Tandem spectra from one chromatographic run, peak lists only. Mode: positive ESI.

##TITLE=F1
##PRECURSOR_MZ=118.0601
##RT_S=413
|| No. || Ion m/z || Abundance ||
|| 1 || 118.059 || 100 ||
|| 2 || 94.923 || 10 ||
|| 3 || 92.926 || 7 ||
|| 4 || 106.009 || 5 ||
|| 5 || 76.914 || 4 ||
|| 6 || 95.932 || 4 ||

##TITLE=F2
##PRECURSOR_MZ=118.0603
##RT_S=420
|| No. || Ion m/z || Abundance ||
|| 1 || 118.060 || 100 ||
|| 2 || 76.917 || 19 ||
|| 3 || 94.921 || 10 ||
|| 4 || 74.924 || 5 ||
|| 5 || 105.992 || 5 ||
|| 6 || 112.930 || 5 ||
|| 7 || 115.942 || 5 ||

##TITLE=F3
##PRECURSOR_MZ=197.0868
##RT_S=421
|| No. || Ion m/z || Abundance ||
|| 1 || 197.087 || 100 ||
|| 2 || 98.040 || 15 ||
|| 3 || 154.060 || 7 ||
|| 4 || 136.058 || 7 ||
|| 5 || 99.038 || 6 ||
|| 6 || 174.949 || 6 ||
|| 7 || 154.040 || 5 ||
|| 8 || 153.035 || 5 ||
|| 9 || 97.065 || 4 ||
|| 10 || 139.955 || 4 ||

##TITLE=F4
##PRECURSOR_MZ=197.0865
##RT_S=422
|| No. || Ion m/z || Abundance ||
|| 1 || 197.084 || 100 ||
|| 2 || 169.098 || 22 ||
|| 3 || 154.040 || 13 ||
|| 4 || 84.063 || 11 ||
|| 5 || 141.086 || 10 ||
|| 6 || 180.059 || 10 ||
|| 7 || 123.024 || 10 ||
|| 8 || 153.035 || 8 ||
|| 9 || 155.048 || 8 ||
|| 10 || 168.931 || 7 ||

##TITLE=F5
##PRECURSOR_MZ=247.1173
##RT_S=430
|| No. || Ion m/z || Abundance ||
|| 1 || 124.060 || 100 ||
|| 2 || 148.047 || 23 ||
|| 3 || 153.948 || 14 ||
|| 4 || 247.120 || 12 ||
|| 5 || 188.021 || 9 ||
|| 6 || 206.045 || 9 ||
|| 7 || 188.050 || 8 ||
|| 8 || 162.029 || 7 ||
|| 9 || 222.934 || 7 ||
|| 10 || 192.937 || 6 ||

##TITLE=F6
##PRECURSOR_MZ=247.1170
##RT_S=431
|| No. || Ion m/z || Abundance ||
|| 1 || 124.061 || 100 ||
|| 2 || 201.073 || 11 ||
|| 3 || 219.105 || 10 ||
|| 4 || 226.067 || 9 ||
|| 5 || 132.028 || 8 ||
|| 6 || 176.094 || 8 ||
|| 7 || 125.066 || 7 ||
|| 8 || 165.078 || 7 ||
|| 9 || 183.067 || 7 ||
|| 10 || 188.092 || 7 ||

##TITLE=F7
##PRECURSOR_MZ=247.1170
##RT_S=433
|| No. || Ion m/z || Abundance ||
|| 1 || 124.061 || 100 ||
|| 2 || 165.075 || 15 ||
|| 3 || 181.939 || 13 ||
|| 4 || 125.069 || 12 ||
|| 5 || 247.117 || 10 ||
|| 6 || 148.930 || 9 ||
|| 7 || 148.061 || 8 ||
|| 8 || 170.926 || 8 ||
|| 9 || 213.023 || 8 ||
|| 10 || 206.108 || 8 ||

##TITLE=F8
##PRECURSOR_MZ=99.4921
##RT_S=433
|| No. || Ion m/z || Abundance ||
|| 1 || 96.989 || 100 ||
|| 2 || 87.985 || 21 ||
|| 3 || 89.934 || 7 ||
|| 4 || 92.932 || 7 ||

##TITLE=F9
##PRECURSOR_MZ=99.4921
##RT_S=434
|| No. || Ion m/z || Abundance ||
|| 1 || 96.989 || 100 ||
|| 2 || 87.986 || 14 ||
|| 3 || 88.069 || 7 ||
|| 4 || 92.928 || 4 ||

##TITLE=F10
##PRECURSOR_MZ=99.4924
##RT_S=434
|| No. || Ion m/z || Abundance ||
|| 1 || 96.989 || 100 ||
|| 2 || 87.986 || 17 ||
|| 3 || 88.983 || 13 ||
|| 4 || 88.006 || 10 ||
|| 5 || 82.015 || 7 ||
|| 6 || 74.924 || 6 ||
|| 7 || 92.927 || 5 ||

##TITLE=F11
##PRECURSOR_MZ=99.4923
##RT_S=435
|| No. || Ion m/z || Abundance ||
|| 1 || 96.990 || 100 ||
|| 2 || 99.494 || 16 ||
|| 3 || 87.990 || 11 ||
|| 4 || 90.494 || 9 ||

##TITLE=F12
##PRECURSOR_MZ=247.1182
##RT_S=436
|| No. || Ion m/z || Abundance ||
|| 1 || 124.062 || 100 ||
|| 2 || 107.043 || 13 ||
|| 3 || 155.043 || 9 ||
|| 4 || 207.085 || 9 ||
|| 5 || 165.955 || 9 ||
|| 6 || 173.024 || 9 ||
|| 7 || 236.071 || 9 ||
|| 8 || 189.058 || 9 ||
|| 9 || 199.947 || 9 ||
|| 10 || 165.079 || 8 ||

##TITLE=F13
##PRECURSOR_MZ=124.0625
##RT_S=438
|| No. || Ion m/z || Abundance ||
|| 1 || 124.062 || 100 ||
|| 2 || 82.053 || 1 ||
|| 3 || 116.947 || 1 ||

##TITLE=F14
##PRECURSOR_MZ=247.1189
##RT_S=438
|| No. || Ion m/z || Abundance ||
|| 1 || 124.062 || 100 ||
|| 2 || 120.058 || 13 ||
|| 3 || 155.050 || 12 ||
|| 4 || 163.935 || 11 ||
|| 5 || 183.946 || 11 ||
|| 6 || 218.842 || 10 ||
|| 7 || 84.043 || 10 ||
|| 8 || 91.034 || 10 ||
|| 9 || 148.059 || 9 ||
|| 10 || 147.062 || 9 ||

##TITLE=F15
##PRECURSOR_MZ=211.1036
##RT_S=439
|| No. || Ion m/z || Abundance ||
|| 1 || 211.103 || 100 ||
|| 2 || 86.080 || 10 ||
|| 3 || 167.091 || 6 ||
|| 4 || 99.016 || 6 ||
|| 5 || 150.036 || 6 ||
|| 6 || 138.101 || 4 ||
|| 7 || 169.083 || 3 ||
|| 8 || 183.112 || 3 ||
|| 9 || 85.954 || 3 ||
|| 10 || 97.043 || 3 ||

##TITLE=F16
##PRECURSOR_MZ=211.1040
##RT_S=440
|| No. || Ion m/z || Abundance ||
|| 1 || 211.103 || 100 ||
|| 2 || 183.114 || 27 ||
|| 3 || 86.080 || 18 ||
|| 4 || 154.043 || 12 ||
|| 5 || 100.053 || 7 ||
|| 6 || 98.037 || 6 ||
|| 7 || 150.035 || 6 ||
|| 8 || 99.039 || 4 ||
|| 9 || 137.044 || 4 ||
|| 10 || 169.019 || 4 ||

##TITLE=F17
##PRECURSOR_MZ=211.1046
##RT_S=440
|| No. || Ion m/z || Abundance ||
|| 1 || 211.103 || 100 ||
|| 2 || 86.080 || 16 ||
|| 3 || 168.046 || 10 ||
|| 4 || 98.036 || 5 ||
|| 5 || 154.046 || 5 ||
|| 6 || 140.118 || 5 ||
|| 7 || 149.051 || 4 ||
|| 8 || 119.039 || 4 ||
|| 9 || 187.930 || 4 ||
|| 10 || 183.135 || 4 ||

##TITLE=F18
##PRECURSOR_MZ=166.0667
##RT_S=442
|| No. || Ion m/z || Abundance ||
|| 1 || 166.067 || 100 ||
|| 2 || 124.062 || 83 ||
|| 3 || 125.064 || 13 ||
|| 4 || 148.059 || 7 ||
|| 5 || 124.998 || 7 ||
|| 6 || 113.039 || 6 ||
|| 7 || 123.066 || 6 ||
|| 8 || 109.019 || 6 ||
|| 9 || 96.064 || 5 ||
|| 10 || 123.940 || 5 ||

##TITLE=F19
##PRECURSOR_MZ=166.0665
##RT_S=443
|| No. || Ion m/z || Abundance ||
|| 1 || 166.065 || 100 ||
|| 2 || 124.062 || 76 ||
|| 3 || 148.059 || 20 ||
|| 4 || 125.061 || 19 ||
|| 5 || 120.056 || 10 ||
|| 6 || 107.042 || 9 ||
|| 7 || 82.045 || 7 ||
|| 8 || 122.074 || 6 ||
|| 9 || 163.063 || 5 ||
|| 10 || 83.045 || 5 ||

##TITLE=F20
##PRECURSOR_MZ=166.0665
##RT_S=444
|| No. || Ion m/z || Abundance ||
|| 1 || 124.064 || 100 ||
|| 2 || 166.065 || 67 ||
|| 3 || 125.061 || 18 ||
|| 4 || 109.048 || 8 ||
|| 5 || 123.064 || 7 ||
|| 6 || 120.027 || 7 ||
|| 7 || 127.054 || 5 ||
|| 8 || 83.052 || 5 ||
|| 9 || 84.029 || 5 ||
|| 10 || 120.055 || 5 ||

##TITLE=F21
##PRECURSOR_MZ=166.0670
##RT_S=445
|| No. || Ion m/z || Abundance ||
|| 1 || 166.066 || 100 ||
|| 2 || 124.063 || 87 ||
|| 3 || 125.066 || 20 ||
|| 4 || 148.061 || 9 ||
|| 5 || 83.044 || 7 ||
|| 6 || 126.059 || 6 ||
|| 7 || 150.062 || 6 ||
|| 8 || 123.071 || 5 ||
|| 9 || 125.038 || 5 ||
|| 10 || 139.025 || 5 ||

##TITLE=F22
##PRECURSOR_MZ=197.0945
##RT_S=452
|| No. || Ion m/z || Abundance ||
|| 1 || 197.095 || 100 ||
|| 2 || 169.107 || 36 ||
|| 3 || 152.083 || 15 ||
|| 4 || 124.085 || 14 ||
|| 5 || 137.106 || 13 ||
|| 6 || 98.045 || 12 ||
|| 7 || 151.063 || 11 ||
|| 8 || 154.047 || 11 ||
|| 9 || 118.025 || 10 ||
|| 10 || 86.083 || 9 ||

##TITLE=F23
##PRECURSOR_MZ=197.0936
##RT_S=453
|| No. || Ion m/z || Abundance ||
|| 1 || 197.096 || 100 ||
|| 2 || 154.046 || 20 ||
|| 3 || 94.042 || 14 ||
|| 4 || 135.052 || 13 ||
|| 5 || 169.102 || 11 ||
|| 6 || 171.118 || 10 ||
|| 7 || 85.089 || 10 ||
|| 8 || 87.089 || 8 ||
|| 9 || 139.057 || 7 ||
|| 10 || 163.033 || 6 ||

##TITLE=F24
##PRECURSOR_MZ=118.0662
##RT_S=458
|| No. || Ion m/z || Abundance ||
|| 1 || 118.066 || 100 ||
|| 2 || 76.921 || 19 ||
|| 3 || 94.929 || 16 ||
|| 4 || 104.001 || 8 ||
|| 5 || 112.935 || 5 ||

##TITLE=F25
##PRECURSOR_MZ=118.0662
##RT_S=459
|| No. || Ion m/z || Abundance ||
|| 1 || 118.066 || 100 ||
|| 2 || 76.919 || 14 ||
|| 3 || 112.918 || 5 ||
|| 4 || 94.926 || 4 ||
|| 5 || 93.943 || 4 ||
|| 6 || 104.922 || 3 ||

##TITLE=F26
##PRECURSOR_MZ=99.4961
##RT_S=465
|| No. || Ion m/z || Abundance ||
|| 1 || 96.995 || 100 ||
|| 2 || 87.990 || 20 ||
|| 3 || 97.022 || 8 ||

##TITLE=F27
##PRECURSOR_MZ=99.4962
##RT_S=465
|| No. || Ion m/z || Abundance ||
|| 1 || 96.993 || 100 ||
|| 2 || 78.988 || 29 ||
|| 3 || 97.994 || 18 ||
|| 4 || 87.991 || 16 ||
|| 5 || 88.988 || 12 ||

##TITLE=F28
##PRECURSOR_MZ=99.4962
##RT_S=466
|| No. || Ion m/z || Abundance ||
|| 1 || 96.993 || 100 ||
|| 2 || 87.990 || 42 ||

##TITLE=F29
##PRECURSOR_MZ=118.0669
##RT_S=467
|| No. || Ion m/z || Abundance ||
|| 1 || 118.067 || 100 ||
|| 2 || 94.928 || 18 ||
|| 3 || 76.920 || 17 ||
|| 4 || 103.913 || 4 ||
|| 5 || 114.962 || 4 ||

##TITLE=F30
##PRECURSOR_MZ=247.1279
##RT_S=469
|| No. || Ion m/z || Abundance ||
|| 1 || 124.068 || 100 ||
|| 2 || 165.088 || 23 ||
|| 3 || 125.079 || 17 ||
|| 4 || 163.891 || 14 ||
|| 5 || 188.090 || 13 ||
|| 6 || 107.041 || 12 ||
|| 7 || 206.121 || 11 ||
|| 8 || 86.051 || 10 ||
|| 9 || 80.932 || 10 ||
|| 10 || 124.023 || 9 ||

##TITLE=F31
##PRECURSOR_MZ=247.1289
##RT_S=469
|| No. || Ion m/z || Abundance ||
|| 1 || 124.068 || 100 ||
|| 2 || 165.087 || 32 ||
|| 3 || 120.064 || 12 ||
|| 4 || 107.944 || 12 ||
|| 5 || 135.953 || 11 ||
|| 6 || 235.848 || 10 ||
|| 7 || 153.959 || 10 ||
|| 8 || 212.040 || 10 ||
|| 9 || 222.958 || 9 ||
|| 10 || 183.949 || 9 ||

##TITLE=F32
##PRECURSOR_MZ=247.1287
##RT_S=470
|| No. || Ion m/z || Abundance ||
|| 1 || 124.068 || 100 ||
|| 2 || 247.127 || 14 ||
|| 3 || 206.109 || 9 ||
|| 4 || 181.958 || 9 ||
|| 5 || 189.021 || 8 ||
|| 6 || 204.961 || 8 ||
|| 7 || 135.953 || 8 ||
|| 8 || 125.074 || 7 ||
|| 9 || 147.047 || 6 ||
|| 10 || 119.044 || 6 ||

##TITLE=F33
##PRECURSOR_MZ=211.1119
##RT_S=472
|| No. || Ion m/z || Abundance ||
|| 1 || 211.114 || 100 ||
|| 2 || 86.083 || 19 ||
|| 3 || 168.053 || 11 ||
|| 4 || 183.127 || 8 ||
|| 5 || 170.162 || 7 ||
|| 6 || 166.077 || 6 ||
|| 7 || 183.103 || 5 ||
|| 8 || 170.014 || 5 ||
|| 9 || 170.104 || 4 ||
|| 10 || 170.065 || 4 ||

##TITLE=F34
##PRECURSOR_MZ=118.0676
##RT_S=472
|| No. || Ion m/z || Abundance ||
|| 1 || 118.068 || 100 ||
|| 2 || 104.922 || 7 ||

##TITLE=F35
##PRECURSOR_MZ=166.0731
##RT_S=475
|| No. || Ion m/z || Abundance ||
|| 1 || 166.071 || 100 ||
|| 2 || 124.067 || 94 ||
|| 3 || 125.052 || 10 ||
|| 4 || 84.030 || 9 ||
|| 5 || 148.061 || 5 ||
|| 6 || 108.052 || 5 ||
|| 7 || 83.049 || 4 ||
|| 8 || 148.037 || 4 ||
|| 9 || 126.040 || 4 ||
|| 10 || 130.958 || 4 ||

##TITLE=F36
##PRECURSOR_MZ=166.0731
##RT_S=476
|| No. || Ion m/z || Abundance ||
|| 1 || 124.069 || 100 ||
|| 2 || 166.072 || 81 ||
|| 3 || 120.062 || 11 ||
|| 4 || 125.063 || 8 ||
|| 5 || 149.046 || 7 ||
|| 6 || 148.065 || 7 ||
|| 7 || 83.039 || 5 ||
|| 8 || 125.044 || 5 ||
|| 9 || 149.037 || 5 ||
|| 10 || 124.040 || 4 ||

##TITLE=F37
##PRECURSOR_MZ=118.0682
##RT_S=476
|| No. || Ion m/z || Abundance ||
|| 1 || 118.068 || 100 ||
|| 2 || 76.923 || 11 ||
|| 3 || 94.932 || 7 ||
|| 4 || 116.031 || 6 ||

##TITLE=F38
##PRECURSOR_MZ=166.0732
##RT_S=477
|| No. || Ion m/z || Abundance ||
|| 1 || 166.073 || 100 ||
|| 2 || 124.069 || 75 ||
|| 3 || 148.046 || 8 ||
|| 4 || 148.075 || 8 ||
|| 5 || 126.059 || 7 ||
|| 6 || 95.046 || 5 ||
|| 7 || 125.051 || 4 ||
|| 8 || 149.062 || 4 ||
|| 9 || 84.030 || 4 ||
|| 10 || 120.060 || 4 ||

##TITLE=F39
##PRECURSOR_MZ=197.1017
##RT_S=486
|| No. || Ion m/z || Abundance ||
|| 1 || 197.103 || 100 ||
|| 2 || 169.111 || 20 ||
|| 3 || 140.052 || 17 ||
|| 4 || 81.058 || 12 ||
|| 5 || 138.004 || 12 ||
|| 6 || 124.072 || 12 ||
|| 7 || 166.090 || 12 ||
|| 8 || 191.052 || 11 ||
|| 9 || 154.009 || 10 ||
|| 10 || 124.098 || 10 ||

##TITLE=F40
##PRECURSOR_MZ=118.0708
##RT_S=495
|| No. || Ion m/z || Abundance ||
|| 1 || 118.072 || 100 ||
|| 2 || 94.931 || 15 ||
|| 3 || 97.000 || 12 ||
|| 4 || 112.942 || 10 ||
|| 5 || 75.919 || 7 ||

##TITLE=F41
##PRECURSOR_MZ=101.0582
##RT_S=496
|| No. || Ion m/z || Abundance ||
|| 1 || 101.058 || 100 ||
|| 2 || 100.082 || 14 ||
|| 3 || 101.035 || 11 ||
|| 4 || 100.058 || 5 ||

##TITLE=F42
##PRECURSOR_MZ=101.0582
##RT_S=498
|| No. || Ion m/z || Abundance ||
|| 1 || 101.059 || 100 ||
|| 2 || 97.997 || 14 ||
|| 3 || 88.995 || 11 ||

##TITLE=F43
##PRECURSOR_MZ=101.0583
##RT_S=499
|| No. || Ion m/z || Abundance ||
|| 1 || 101.059 || 100 ||
|| 2 || 97.997 || 40 ||
|| 3 || 97.939 || 11 ||
|| 4 || 89.992 || 10 ||

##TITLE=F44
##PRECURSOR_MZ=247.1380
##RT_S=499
|| No. || Ion m/z || Abundance ||
|| 1 || 124.070 || 100 ||
|| 2 || 247.138 || 21 ||
|| 3 || 165.084 || 15 ||
|| 4 || 125.073 || 13 ||
|| 5 || 202.084 || 11 ||
|| 6 || 159.089 || 9 ||
|| 7 || 161.089 || 9 ||
|| 8 || 189.094 || 9 ||
|| 9 || 83.048 || 8 ||
|| 10 || 206.115 || 8 ||

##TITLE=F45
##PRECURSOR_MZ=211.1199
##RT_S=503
|| No. || Ion m/z || Abundance ||
|| 1 || 211.120 || 100 ||
|| 2 || 138.110 || 12 ||
|| 3 || 209.102 || 12 ||
|| 4 || 86.063 || 11 ||
|| 5 || 183.127 || 9 ||
|| 6 || 135.072 || 8 ||
|| 7 || 151.053 || 8 ||
|| 8 || 168.085 || 7 ||
|| 9 || 169.930 || 5 ||

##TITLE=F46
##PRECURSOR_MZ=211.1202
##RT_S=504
|| No. || Ion m/z || Abundance ||
|| 1 || 211.120 || 100 ||
|| 2 || 168.060 || 34 ||
|| 3 || 86.085 || 8 ||
|| 4 || 126.048 || 6 ||
|| 5 || 184.130 || 6 ||
|| 6 || 110.042 || 5 ||
|| 7 || 167.062 || 5 ||
|| 8 || 169.095 || 5 ||
|| 9 || 198.073 || 5 ||
|| 10 || 183.118 || 5 ||

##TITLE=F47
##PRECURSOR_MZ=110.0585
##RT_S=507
|| No. || Ion m/z || Abundance ||
|| 1 || 110.058 || 100 ||
|| 2 || 96.997 || 56 ||
|| 3 || 106.002 || 52 ||
|| 4 || 87.996 || 17 ||
|| 5 || 96.000 || 7 ||
|| 6 || 106.999 || 7 ||
|| 7 || 97.997 || 6 ||
|| 8 || 93.029 || 5 ||
|| 9 || 93.047 || 4 ||

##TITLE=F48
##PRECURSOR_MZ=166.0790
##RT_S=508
|| No. || Ion m/z || Abundance ||
|| 1 || 166.078 || 100 ||
|| 2 || 124.073 || 67 ||
|| 3 || 125.072 || 15 ||
|| 4 || 84.034 || 9 ||
|| 5 || 125.054 || 5 ||
|| 6 || 120.069 || 5 ||
|| 7 || 121.958 || 4 ||
|| 8 || 146.072 || 3 ||
|| 9 || 85.029 || 3 ||
|| 10 || 124.037 || 3 ||

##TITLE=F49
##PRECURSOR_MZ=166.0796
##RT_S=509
|| No. || Ion m/z || Abundance ||
|| 1 || 166.079 || 100 ||
|| 2 || 124.074 || 91 ||
|| 3 || 148.073 || 15 ||
|| 4 || 120.067 || 14 ||
|| 5 || 123.078 || 6 ||
|| 6 || 125.077 || 6 ||
|| 7 || 84.033 || 5 ||
|| 8 || 110.059 || 4 ||
|| 9 || 134.071 || 4 ||

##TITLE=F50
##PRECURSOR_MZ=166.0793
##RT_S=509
|| No. || Ion m/z || Abundance ||
|| 1 || 166.079 || 100 ||
|| 2 || 124.074 || 100 ||
|| 3 || 148.072 || 15 ||
|| 4 || 125.078 || 11 ||
|| 5 || 125.059 || 10 ||
|| 6 || 121.048 || 5 ||
|| 7 || 126.078 || 4 ||
|| 8 || 80.940 || 4 ||

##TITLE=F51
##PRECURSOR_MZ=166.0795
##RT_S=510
|| No. || Ion m/z || Abundance ||
|| 1 || 166.081 || 100 ||
|| 2 || 124.074 || 83 ||
|| 3 || 148.067 || 11 ||
|| 4 || 125.072 || 10 ||
|| 5 || 84.035 || 10 ||
|| 6 || 83.056 || 6 ||
|| 7 || 150.043 || 5 ||
|| 8 || 126.067 || 4 ||
|| 9 || 80.937 || 4 ||
|| 10 || 86.048 || 3 ||

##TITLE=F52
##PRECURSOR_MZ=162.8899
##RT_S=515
|| No. || Ion m/z || Abundance ||
|| 1 || 120.046 || 100 ||
|| 2 || 80.040 || 94 ||
|| 3 || 134.071 || 81 ||
|| 4 || 121.064 || 77 ||
|| 5 || 115.942 || 71 ||
|| 6 || 120.028 || 71 ||
|| 7 || 124.075 || 68 ||
|| 8 || 133.957 || 65 ||
|| 9 || 137.054 || 65 ||
|| 10 || 148.071 || 61 ||

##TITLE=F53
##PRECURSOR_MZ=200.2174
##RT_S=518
|| No. || Ion m/z || Abundance ||
|| 1 || 200.220 || 100 ||
|| 2 || 85.094 || 16 ||
|| 3 || 151.982 || 14 ||
|| 4 || 184.114 || 12 ||
|| 5 || 101.061 || 10 ||
|| 6 || 113.101 || 10 ||
|| 7 || 181.053 || 10 ||
|| 8 || 133.961 || 9 ||
|| 9 || 184.068 || 9 ||
|| 10 || 183.151 || 8 ||

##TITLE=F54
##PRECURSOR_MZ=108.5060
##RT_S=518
|| No. || Ion m/z || Abundance ||
|| 1 || 97.990 || 100 ||

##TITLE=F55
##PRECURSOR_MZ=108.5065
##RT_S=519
|| No. || Ion m/z || Abundance ||
|| 1 || 96.999 || 100 ||

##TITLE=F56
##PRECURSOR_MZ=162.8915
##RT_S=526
|| No. || Ion m/z || Abundance ||
|| 1 || 94.061 || 100 ||
|| 2 || 133.956 || 77 ||
|| 3 || 117.962 || 73 ||
|| 4 || 125.046 || 73 ||
|| 5 || 121.067 || 68 ||
|| 6 || 123.081 || 55 ||
|| 7 || 124.071 || 55 ||
|| 8 || 96.053 || 52 ||
|| 9 || 120.071 || 52 ||
|| 10 || 162.893 || 52 ||

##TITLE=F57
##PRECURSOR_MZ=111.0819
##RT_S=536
|| No. || Ion m/z || Abundance ||
|| 1 || 97.001 || 100 ||
|| 2 || 111.082 || 67 ||
|| 3 || 106.007 || 27 ||
|| 4 || 98.001 || 25 ||
|| 5 || 88.999 || 23 ||
|| 6 || 87.993 || 9 ||

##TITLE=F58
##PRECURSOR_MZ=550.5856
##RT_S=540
|| No. || Ion m/z || Abundance ||
|| 1 || 550.585 || 100 ||
|| 2 || 298.323 || 11 ||
|| 3 || 299.328 || 2 ||
|| 4 || 296.313 || 2 ||
|| 5 || 548.574 || 1 ||
|| 6 || 233.086 || 1 ||
|| 7 || 300.334 || 1 ||
|| 8 || 85.097 || 1 ||
|| 9 || 347.049 || 1 ||
|| 10 || 80.941 || 1 ||

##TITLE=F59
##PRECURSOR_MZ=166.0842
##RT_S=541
|| No. || Ion m/z || Abundance ||
|| 1 || 124.078 || 100 ||
|| 2 || 166.086 || 79 ||
|| 3 || 125.071 || 8 ||
|| 4 || 149.071 || 6 ||
|| 5 || 149.051 || 4 ||

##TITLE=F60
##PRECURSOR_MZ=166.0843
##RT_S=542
|| No. || Ion m/z || Abundance ||
|| 1 || 166.085 || 100 ||
|| 2 || 124.077 || 85 ||
|| 3 || 125.066 || 9 ||
|| 4 || 120.070 || 7 ||
|| 5 || 107.053 || 7 ||
|| 6 || 148.076 || 6 ||
|| 7 || 125.094 || 4 ||

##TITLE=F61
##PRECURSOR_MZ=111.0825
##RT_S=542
|| No. || Ion m/z || Abundance ||
|| 1 || 111.082 || 100 ||
|| 2 || 106.006 || 82 ||
|| 3 || 97.002 || 48 ||
|| 4 || 87.998 || 10 ||
|| 5 || 98.000 || 10 ||
|| 6 || 100.008 || 10 ||
|| 7 || 86.052 || 9 ||
|| 8 || 88.995 || 8 ||

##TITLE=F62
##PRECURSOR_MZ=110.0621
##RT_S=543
|| No. || Ion m/z || Abundance ||
|| 1 || 110.061 || 100 ||
|| 2 || 106.008 || 28 ||
|| 3 || 97.001 || 28 ||
|| 4 || 87.999 || 18 ||
|| 5 || 100.006 || 7 ||
|| 6 || 98.001 || 5 ||
|| 7 || 108.043 || 4 ||

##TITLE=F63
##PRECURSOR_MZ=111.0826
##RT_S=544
|| No. || Ion m/z || Abundance ||
|| 1 || 111.082 || 100 ||
|| 2 || 106.005 || 62 ||
|| 3 || 97.003 || 56 ||
|| 4 || 87.996 || 31 ||
|| 5 || 107.005 || 14 ||
|| 6 || 88.995 || 11 ||
|| 7 || 96.982 || 8 ||
|| 8 || 109.006 || 6 ||
|| 9 || 97.998 || 4 ||
|| 10 || 102.903 || 3 ||

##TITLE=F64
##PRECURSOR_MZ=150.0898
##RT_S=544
|| No. || Ion m/z || Abundance ||
|| 1 || 150.092 || 100 ||
|| 2 || 123.087 || 10 ||
|| 3 || 109.060 || 9 ||
|| 4 || 133.063 || 9 ||
|| 5 || 126.957 || 8 ||
|| 6 || 124.079 || 7 ||
|| 7 || 110.053 || 6 ||
|| 8 || 82.935 || 5 ||

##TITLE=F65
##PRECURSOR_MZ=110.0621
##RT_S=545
|| No. || Ion m/z || Abundance ||
|| 1 || 110.062 || 100 ||
|| 2 || 97.003 || 42 ||
|| 3 || 106.004 || 23 ||
|| 4 || 87.996 || 9 ||
|| 5 || 98.000 || 9 ||
|| 6 || 107.005 || 7 ||

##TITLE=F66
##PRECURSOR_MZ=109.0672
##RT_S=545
|| No. || Ion m/z || Abundance ||
|| 1 || 109.067 || 100 ||
|| 2 || 106.007 || 10 ||
|| 3 || 97.002 || 9 ||

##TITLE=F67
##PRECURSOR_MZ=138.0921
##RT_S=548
|| No. || Ion m/z || Abundance ||
|| 1 || 138.094 || 100 ||
|| 2 || 80.941 || 18 ||
|| 3 || 121.073 || 12 ||
|| 4 || 96.045 || 7 ||
|| 5 || 97.069 || 7 ||
|| 6 || 122.072 || 5 ||
|| 7 || 94.058 || 3 ||

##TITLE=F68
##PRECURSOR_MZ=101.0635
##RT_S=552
|| No. || Ion m/z || Abundance ||
|| 1 || 101.064 || 100 ||
|| 2 || 97.998 || 10 ||

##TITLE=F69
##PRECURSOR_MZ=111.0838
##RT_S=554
|| No. || Ion m/z || Abundance ||
|| 1 || 111.084 || 100 ||
|| 2 || 97.003 || 82 ||
|| 3 || 106.011 || 19 ||
|| 4 || 87.996 || 19 ||
|| 5 || 109.014 || 9 ||
|| 6 || 83.051 || 8 ||
|| 7 || 86.995 || 8 ||
|| 8 || 98.855 || 8 ||
|| 9 || 93.047 || 7 ||
|| 10 || 107.002 || 4 ||

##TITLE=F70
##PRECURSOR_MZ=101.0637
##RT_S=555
|| No. || Ion m/z || Abundance ||
|| 1 || 101.065 || 100 ||
|| 2 || 89.995 || 9 ||

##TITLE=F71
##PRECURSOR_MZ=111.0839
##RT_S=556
|| No. || Ion m/z || Abundance ||
|| 1 || 111.084 || 100 ||
|| 2 || 97.001 || 50 ||
|| 3 || 106.004 || 48 ||
|| 4 || 87.999 || 20 ||
|| 5 || 107.005 || 9 ||
|| 6 || 87.004 || 8 ||
|| 7 || 109.012 || 8 ||
|| 8 || 98.000 || 7 ||
|| 9 || 95.051 || 5 ||

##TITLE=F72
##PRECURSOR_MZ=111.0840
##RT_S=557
|| No. || Ion m/z || Abundance ||
|| 1 || 111.084 || 100 ||
|| 2 || 97.001 || 22 ||
|| 3 || 106.008 || 11 ||
|| 4 || 108.007 || 3 ||
|| 5 || 87.999 || 2 ||

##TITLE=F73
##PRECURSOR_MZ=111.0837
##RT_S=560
|| No. || Ion m/z || Abundance ||
|| 1 || 111.084 || 100 ||
|| 2 || 97.004 || 39 ||
|| 3 || 106.009 || 20 ||
|| 4 || 87.996 || 10 ||
|| 5 || 107.007 || 7 ||
|| 6 || 83.064 || 5 ||

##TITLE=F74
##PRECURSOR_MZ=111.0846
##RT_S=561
|| No. || Ion m/z || Abundance ||
|| 1 || 111.085 || 100 ||
|| 2 || 97.003 || 43 ||
|| 3 || 107.004 || 16 ||
|| 4 || 106.007 || 12 ||
|| 5 || 87.988 || 7 ||
|| 6 || 97.129 || 6 ||
|| 7 || 97.999 || 5 ||

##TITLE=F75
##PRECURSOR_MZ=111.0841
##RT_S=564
|| No. || Ion m/z || Abundance ||
|| 1 || 111.085 || 100 ||
|| 2 || 97.002 || 46 ||
|| 3 || 106.008 || 16 ||
|| 4 || 79.979 || 9 ||
|| 5 || 97.998 || 8 ||
|| 6 || 95.997 || 7 ||
|| 7 || 83.985 || 6 ||
|| 8 || 79.995 || 6 ||

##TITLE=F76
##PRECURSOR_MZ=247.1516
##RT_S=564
|| No. || Ion m/z || Abundance ||
|| 1 || 124.079 || 100 ||
|| 2 || 148.076 || 23 ||
|| 3 || 80.941 || 14 ||
|| 4 || 107.055 || 11 ||
|| 5 || 206.129 || 11 ||
|| 6 || 164.995 || 10 ||
|| 7 || 189.099 || 9 ||
|| 8 || 149.058 || 8 ||
|| 9 || 207.132 || 8 ||
|| 10 || 96.075 || 6 ||

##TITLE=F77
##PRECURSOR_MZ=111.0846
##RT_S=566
|| No. || Ion m/z || Abundance ||
|| 1 || 111.085 || 100 ||
|| 2 || 97.004 || 4 ||
|| 3 || 98.002 || 4 ||
|| 4 || 93.031 || 4 ||

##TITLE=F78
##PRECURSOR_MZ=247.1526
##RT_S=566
|| No. || Ion m/z || Abundance ||
|| 1 || 124.078 || 100 ||
|| 2 || 148.078 || 19 ||
|| 3 || 80.945 || 16 ||
|| 4 || 125.082 || 16 ||
|| 5 || 165.106 || 15 ||
|| 6 || 247.155 || 13 ||
|| 7 || 177.054 || 8 ||
|| 8 || 205.098 || 7 ||
|| 9 || 83.057 || 7 ||
|| 10 || 206.950 || 6 ||

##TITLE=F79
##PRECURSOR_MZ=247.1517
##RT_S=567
|| No. || Ion m/z || Abundance ||
|| 1 || 124.079 || 100 ||
|| 2 || 80.942 || 21 ||
|| 3 || 189.101 || 12 ||
|| 4 || 247.154 || 10 ||
|| 5 || 125.075 || 9 ||
|| 6 || 148.077 || 7 ||
|| 7 || 95.950 || 6 ||
|| 8 || 206.117 || 6 ||
|| 9 || 136.102 || 6 ||
|| 10 || 107.060 || 5 ||

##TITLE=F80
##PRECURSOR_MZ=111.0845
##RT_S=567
|| No. || Ion m/z || Abundance ||
|| 1 || 111.085 || 100 ||
|| 2 || 106.009 || 31 ||
|| 3 || 97.003 || 27 ||
|| 4 || 98.001 || 7 ||
|| 5 || 107.001 || 5 ||
|| 6 || 96.001 || 5 ||
|| 7 || 87.996 || 4 ||

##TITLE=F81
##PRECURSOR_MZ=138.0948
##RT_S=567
|| No. || Ion m/z || Abundance ||
|| 1 || 138.095 || 100 ||
|| 2 || 94.052 || 12 ||
|| 3 || 120.056 || 12 ||
|| 4 || 96.043 || 11 ||
|| 5 || 123.072 || 11 ||
|| 6 || 95.058 || 9 ||
|| 7 || 96.059 || 9 ||
|| 8 || 126.047 || 8 ||
|| 9 || 122.053 || 7 ||
|| 10 || 122.084 || 6 ||

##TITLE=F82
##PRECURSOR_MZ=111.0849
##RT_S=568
|| No. || Ion m/z || Abundance ||
|| 1 || 111.085 || 100 ||
|| 2 || 97.005 || 11 ||
|| 3 || 87.999 || 11 ||
|| 4 || 89.006 || 6 ||
|| 5 || 100.009 || 4 ||
|| 6 || 109.014 || 4 ||
|| 7 || 102.950 || 3 ||
|| 8 || 106.000 || 3 ||
|| 9 || 107.007 || 3 ||

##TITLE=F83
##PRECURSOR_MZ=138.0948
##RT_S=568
|| No. || Ion m/z || Abundance ||
|| 1 || 138.094 || 100 ||
|| 2 || 121.068 || 15 ||
|| 3 || 80.945 || 8 ||
|| 4 || 120.048 || 7 ||
|| 5 || 122.089 || 4 ||

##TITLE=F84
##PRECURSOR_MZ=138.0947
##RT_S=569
|| No. || Ion m/z || Abundance ||
|| 1 || 138.095 || 100 ||
|| 2 || 135.087 || 9 ||
|| 3 || 97.068 || 9 ||
|| 4 || 122.069 || 9 ||

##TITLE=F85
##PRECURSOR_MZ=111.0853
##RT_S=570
|| No. || Ion m/z || Abundance ||
|| 1 || 111.084 || 100 ||
|| 2 || 106.008 || 28 ||
|| 3 || 97.006 || 16 ||
|| 4 || 87.998 || 8 ||
|| 5 || 100.011 || 7 ||
|| 6 || 107.006 || 4 ||

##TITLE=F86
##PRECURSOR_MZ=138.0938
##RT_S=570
|| No. || Ion m/z || Abundance ||
|| 1 || 138.092 || 100 ||
|| 2 || 110.053 || 11 ||
|| 3 || 122.077 || 10 ||
|| 4 || 123.084 || 10 ||
|| 5 || 81.052 || 10 ||
|| 6 || 122.016 || 9 ||
|| 7 || 122.067 || 8 ||
|| 8 || 93.953 || 8 ||
|| 9 || 121.060 || 6 ||
|| 10 || 97.058 || 6 ||

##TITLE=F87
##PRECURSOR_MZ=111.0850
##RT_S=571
|| No. || Ion m/z || Abundance ||
|| 1 || 111.085 || 100 ||
|| 2 || 97.006 || 33 ||
|| 3 || 88.996 || 6 ||
|| 4 || 106.008 || 5 ||
|| 5 || 104.008 || 3 ||
|| 6 || 88.000 || 3 ||
|| 7 || 96.984 || 3 ||
|| 8 || 108.999 || 3 ||
|| 9 || 107.013 || 2 ||
|| 10 || 109.072 || 2 ||

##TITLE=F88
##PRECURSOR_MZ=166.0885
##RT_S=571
|| No. || Ion m/z || Abundance ||
|| 1 || 166.090 || 100 ||
|| 2 || 124.080 || 74 ||
|| 3 || 125.068 || 10 ||
|| 4 || 150.072 || 3 ||

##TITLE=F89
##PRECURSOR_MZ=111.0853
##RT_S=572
|| No. || Ion m/z || Abundance ||
|| 1 || 111.085 || 100 ||
|| 2 || 106.010 || 22 ||
|| 3 || 87.999 || 9 ||
|| 4 || 93.042 || 8 ||
|| 5 || 88.995 || 8 ||
|| 6 || 97.004 || 8 ||
|| 7 || 97.089 || 7 ||
|| 8 || 107.009 || 6 ||
|| 9 || 78.993 || 6 ||
|| 10 || 102.939 || 5 ||

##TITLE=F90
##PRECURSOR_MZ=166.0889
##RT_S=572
|| No. || Ion m/z || Abundance ||
|| 1 || 166.088 || 100 ||
|| 2 || 124.080 || 68 ||
|| 3 || 125.080 || 16 ||
|| 4 || 148.080 || 10 ||
|| 5 || 107.054 || 8 ||
|| 6 || 123.087 || 6 ||
|| 7 || 123.071 || 5 ||
|| 8 || 164.139 || 5 ||
|| 9 || 125.051 || 4 ||
|| 10 || 83.060 || 3 ||

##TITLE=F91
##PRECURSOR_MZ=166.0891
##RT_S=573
|| No. || Ion m/z || Abundance ||
|| 1 || 166.090 || 100 ||
|| 2 || 124.080 || 84 ||
|| 3 || 125.066 || 23 ||
|| 4 || 97.069 || 6 ||
|| 5 || 147.074 || 5 ||
|| 6 || 149.098 || 4 ||
|| 7 || 109.059 || 4 ||
|| 8 || 82.063 || 4 ||
|| 9 || 107.054 || 4 ||

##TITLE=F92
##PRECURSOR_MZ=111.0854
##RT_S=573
|| No. || Ion m/z || Abundance ||
|| 1 || 111.085 || 100 ||
|| 2 || 97.006 || 53 ||
|| 3 || 106.010 || 24 ||
|| 4 || 87.989 || 11 ||
|| 5 || 94.043 || 9 ||
|| 6 || 101.004 || 7 ||

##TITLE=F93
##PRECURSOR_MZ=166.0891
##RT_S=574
|| No. || Ion m/z || Abundance ||
|| 1 || 166.089 || 100 ||
|| 2 || 124.080 || 63 ||
|| 3 || 125.080 || 9 ||
|| 4 || 84.039 || 7 ||
|| 5 || 107.057 || 4 ||
|| 6 || 109.073 || 4 ||
|| 7 || 123.084 || 3 ||
|| 8 || 149.060 || 3 ||
|| 9 || 126.116 || 3 ||

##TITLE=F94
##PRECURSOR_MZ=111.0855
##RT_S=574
|| No. || Ion m/z || Abundance ||
|| 1 || 111.086 || 100 ||
|| 2 || 97.005 || 16 ||
|| 3 || 98.005 || 11 ||
|| 4 || 109.017 || 9 ||
|| 5 || 87.998 || 5 ||
|| 6 || 105.995 || 5 ||
|| 7 || 100.944 || 4 ||
|| 8 || 83.055 || 3 ||
|| 9 || 88.067 || 3 ||

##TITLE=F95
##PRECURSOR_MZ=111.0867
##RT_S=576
|| No. || Ion m/z || Abundance ||
|| 1 || 111.086 || 100 ||
|| 2 || 88.001 || 12 ||
|| 3 || 109.013 || 6 ||
|| 4 || 97.003 || 5 ||
|| 5 || 98.000 || 5 ||
|| 6 || 97.990 || 5 ||
|| 7 || 106.008 || 4 ||

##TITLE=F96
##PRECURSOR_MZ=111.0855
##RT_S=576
|| No. || Ion m/z || Abundance ||
|| 1 || 111.086 || 100 ||
|| 2 || 97.003 || 27 ||
|| 3 || 106.009 || 18 ||
|| 4 || 109.013 || 12 ||

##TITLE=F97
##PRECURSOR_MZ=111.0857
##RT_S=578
|| No. || Ion m/z || Abundance ||
|| 1 || 111.087 || 100 ||
|| 2 || 106.009 || 12 ||
|| 3 || 97.004 || 11 ||
|| 4 || 98.005 || 5 ||
|| 5 || 84.059 || 4 ||
|| 6 || 78.996 || 4 ||
|| 7 || 107.132 || 2 ||

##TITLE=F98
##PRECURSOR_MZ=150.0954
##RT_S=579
|| No. || Ion m/z || Abundance ||
|| 1 || 150.095 || 100 ||
|| 2 || 80.945 || 15 ||
|| 3 || 94.021 || 14 ||
|| 4 || 134.051 || 12 ||
|| 5 || 122.065 || 9 ||
|| 6 || 111.086 || 8 ||
|| 7 || 136.093 || 8 ||
|| 8 || 133.072 || 5 ||

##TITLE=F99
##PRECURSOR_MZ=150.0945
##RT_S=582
|| No. || Ion m/z || Abundance ||
|| 1 || 150.096 || 100 ||
|| 2 || 109.057 || 12 ||
|| 3 || 139.038 || 12 ||
|| 4 || 124.089 || 12 ||
|| 5 || 106.060 || 11 ||
|| 6 || 93.039 || 9 ||
|| 7 || 133.066 || 9 ||
|| 8 || 80.942 || 8 ||
|| 9 || 118.963 || 8 ||
|| 10 || 126.960 || 5 ||

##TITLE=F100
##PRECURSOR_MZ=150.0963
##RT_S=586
|| No. || Ion m/z || Abundance ||
|| 1 || 150.096 || 100 ||
|| 2 || 80.944 || 41 ||
|| 3 || 109.070 || 26 ||
|| 4 || 110.054 || 10 ||
|| 5 || 93.038 || 9 ||
|| 6 || 133.076 || 7 ||
|| 7 || 81.040 || 7 ||
|| 8 || 82.942 || 6 ||

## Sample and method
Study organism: Escherichia coli
MS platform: maXis 4G
Extract: solid-phase extraction, methanol eluate
Material: culture supernatant
Medium: tryptic soy broth
Project: AMG Bloom Attack
